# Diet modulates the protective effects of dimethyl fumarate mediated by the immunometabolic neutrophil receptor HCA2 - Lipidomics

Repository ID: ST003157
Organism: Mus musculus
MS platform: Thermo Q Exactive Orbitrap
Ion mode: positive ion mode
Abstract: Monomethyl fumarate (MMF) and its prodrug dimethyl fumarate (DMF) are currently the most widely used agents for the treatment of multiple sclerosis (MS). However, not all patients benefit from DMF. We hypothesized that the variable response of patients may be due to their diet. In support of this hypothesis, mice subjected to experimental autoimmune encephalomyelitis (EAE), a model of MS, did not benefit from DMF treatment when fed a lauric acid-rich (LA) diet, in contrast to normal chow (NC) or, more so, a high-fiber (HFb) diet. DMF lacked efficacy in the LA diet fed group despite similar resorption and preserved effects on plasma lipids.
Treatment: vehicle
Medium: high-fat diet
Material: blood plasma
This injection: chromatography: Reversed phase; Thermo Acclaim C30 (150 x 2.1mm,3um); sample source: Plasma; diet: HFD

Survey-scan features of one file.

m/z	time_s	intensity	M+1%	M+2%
879.620	1138	3.8e5	56	50
1039.639	1138	2.3e5	-	-
958.820	1138	2.0e5	-	-
858.726	1141	3.4e6	56	19
936.764	1141	1.1e6	61	-
1696.363	1141	7.1e5	159	68
816.604	1141	6.4e5	52	-
1746.378	1141	6.1e5	112	-
1018.820	1141	5.5e5	48	-
711.567	1141	5.4e5	-	-
700.657	1141	4.3e5	34	-
545.455	1141	4.2e5	45	-
517.424	1141	4.0e5	-	-
1510.236	1141	4.0e5	-	-
781.667	1141	3.9e5	-	-
660.664	1141	3.4e5	51	-
1107.627	1141	3.4e5	-	-
1229.585	1141	3.1e5	93	-
1042.812	1141	2.9e5	-	-
617.512	1141	2.7e5	-	-
1015.595	1141	2.4e5	-	-
678.675	1141	2.4e5	-	-
1297.570	1141	2.1e5	-	-
1489.259	1141	1.9e5	-	-
865.767	1141	1.8e5	-	-
1646.347	1144	8.3e5	-	-
941.718	1144	7.9e5	-	-
1044.834	1144	2.2e5	-	-
1216.385	1146	8.5e5	-	-
1218.384	1146	8.4e5	85	39
1354.367	1146	5.3e5	-	-
993.750	1146	3.3e5	-	-
1722.380	1148	9.1e5	117	-
1772.396	1148	4.8e5	139	-
989.697	1150	2.0e6	76	46
930.753	1150	5.8e5	63	-
1010.790	1150	5.6e5	77	22
735.568	1150	5.0e5	-	-
1132.886	1150	4.9e5	85	-
1874.442	1150	4.5e5	155	-
935.708	1150	3.9e5	59	-
1009.797	1150	3.7e5	-	-
854.723	1150	3.2e5	-	-
731.615	1150	2.7e5	41	-
621.487	1150	2.5e5	52	-
798.730	1150	2.2e5	-	-
1041.712	1150	2.0e5	59	-
1018.778	1152	6.5e5	81	24
1023.739	1152	5.9e5	70	-
798.678	1152	3.0e5	-	-
803.636	1152	2.5e5	-	-
566.888	1152	2.3e5	-	-
883.778	1153	3.0e5	57	-
824.746	1153	2.7e5	48	-
752.674	1153	2.6e5	60	-
757.630	1153	2.2e5	50	-
1021.839	1153	1.8e5	-	-
847.677	1155	8.9e6	58	-
863.651	1155	7.4e5	50	27
444.928	1155	2.8e5	-	-
1040.800	1155	2.2e5	-	-
1062.784	1155	1.9e5	75	-
897.693	1157	1.0e7	64	-
939.682	1157	3.9e6	67	29
804.707	1157	1.4e6	50	19
960.776	1157	1.4e6	56	37
778.690	1157	1.2e6	58	20
912.763	1157	1.2e6	74	-
1824.424	1157	1.1e6	122	-
913.668	1157	1.0e6	64	-
809.661	1157	1.0e6	46	-
783.646	1157	8.9e5	47	-
687.567	1157	7.6e5	52	29
917.718	1157	7.2e5	-	-
1798.409	1157	5.2e5	140	-
685.551	1157	3.6e5	-	-
1019.829	1157	2.9e5	-	-
680.690	1157	2.4e5	-	-
1127.670	1157	2.2e5	71	-
885.692	1160	5.7e5	64	-
891.705	1160	4.8e5	-	-
580.903	1160	2.4e5	-	-
1850.439	1162	2.1e6	142	104
880.738	1162	1.3e6	55	-
1748.394	1162	8.5e5	110	-
969.831	1162	6.1e5	71	-
429.371	1162	4.0e5	-	-
911.707	1162	3.8e5	-	-
986.788	1165	7.3e6	52	23
1871.500	1165	6.2e6	121	91
928.746	1165	5.2e6	39	-
985.793	1165	4.1e6	-	-
1017.711	1165	3.6e6	65	-
597.486	1165	3.0e6	-	-
647.501	1165	3.0e6	45	-
1153.684	1165	2.2e6	66	-
830.722	1165	2.0e6	53	-
1774.409	1165	1.7e6	159	-
1221.669	1165	1.1e6	74	-
1034.700	1165	9.2e5	-	-
